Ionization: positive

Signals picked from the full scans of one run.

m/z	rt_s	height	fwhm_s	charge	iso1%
292.000	33	8.2e3	1	-	-
191.045	33	8.1e3	2	-	-
447.163	33	7.5e3	2	1	20
171.010	33	6.0e3	2	-	-
341.096	33	5.2e3	1	-	-
209.994	33	4.9e3	2	-	-
121.040	33	4.5e3	2	-	-
106.521	33	4.2e3	2	-	-
97.516	33	4.1e3	3	-	-
84.081	33	3.1e3	3	-	-
392.128	33	2.9e3	2	-	-
265.023	33	1.2e4	3	-	-
333.058	33	9.8e3	1	-	-
371.007	33	9.1e3	1	-	-
378.950	33	6.9e3	2	-	-
96.045	33	5.3e3	2	-	-
171.536	33	3.9e3	3	-	-
373.051	33	3.4e3	1	-	-
192.159	33	2.9e3	2	-	-
159.014	33	1.8e4	2	-	-
170.013	33	1.6e4	2	-	-
188.023	33	1.5e4	2	-	-
309.050	33	6.7e3	2	-	-
237.030	34	1.6e4	2	-	-
152.003	34	1.4e4	1	-	-
201.007	34	1.2e4	2	-	-
110.977	34	1.1e4	2	-	-
346.996	34	1.1e4	2	-	-
136.025	34	9.6e3	2	-	-
302.972	34	7.4e3	3	-	-
119.019	34	5.2e3	1	-	-
305.083	34	4.7e3	4	-	-
193.003	34	4.6e3	3	-	-
393.003	34	4.5e3	2	-	-
154.035	34	3.9e3	2	-	-
169.037	34	3.9e3	2	-	-
191.983	34	3.3e3	2	-	-
276.106	34	8.4e3	2	-	-
300.020	34	6.4e3	2	-	-
338.182	34	4.9e3	2	-	-
158.505	34	3.4e3	2	-	-
279.092	34	6.5e3	10	-	-
406.137	34	4.1e3	4	-	-
232.119	34	3.7e3	2	-	-
281.151	34	1.4e4	2	-	-
172.041	34	1.0e4	3	-	-
353.027	34	7.0e3	2	-	-
123.055	34	6.2e3	2	-	-
343.062	34	4.0e3	3	-	-
352.061	34	3.7e3	3	-	-
361.990	34	3.7e3	3	-	-
383.952	34	3.3e3	3	-	-
436.037	34	2.9e3	2	-	-
321.078	35	1.5e4	2	-	-
359.038	35	1.5e4	2	-	-
524.051	35	1.2e4	2	1	21
102.056	35	1.0e4	3	-	-
335.056	35	8.1e3	3	-	-
356.027	35	5.6e3	2	-	-
457.008	35	5.3e3	2	-	-
472.979	35	5.2e3	3	-	-
659.971	35	4.9e3	2	-	-
643.999	35	4.9e3	2	-	-
542.068	35	4.8e3	2	1	25
262.534	35	4.5e3	2	-	-
229.031	35	4.3e3	2	-	-
352.065	35	4.0e3	3	-	-
235.021	35	3.1e3	3	-	-
288.204	35	1.4e4	3	1	15
218.034	35	1.1e4	2	-	-
472.975	35	4.9e3	3	-	-
106.048	35	4.4e3	3	-	-
375.011	35	4.1e3	2	-	-
490.982	35	3.1e3	3	-	-
251.003	35	5.8e3	3	-	-
317.963	35	4.2e3	2	-	-
317.970	36	3.7e3	3	-	-
159.027	36	1.1e4	3	-	-
241.083	36	5.7e3	2	-	-
269.116	36	3.8e3	3	-	-
147.114	36	4.5e3	9	-	-
373.172	36	3.8e3	3	1	25
258.110	37	6.8e3	3	-	-
280.092	37	5.1e3	3	-	-
296.054	37	4.0e3	3	-	-
258.946	37	3.3e3	4	-	-
387.185	37	7.4e3	3	1	20
105.111	37	5.2e3	7	-	-
193.931	37	3.8e3	5	-	-
236.070	38	1.3e4	16	-	-
161.981	38	4.0e3	7	-	-
255.945	38	3.6e3	3	-	-
187.067	38	3.4e3	3	-	-
229.155	38	1.1e4	3	1	13
298.040	38	5.5e3	3	-	-
218.983	38	5.3e3	4	-	-
343.167	38	4.3e3	3	-	-
184.003	38	2.9e3	4	-	-
273.955	39	4.4e3	3	-	-
283.024	39	2.9e3	3	-	-
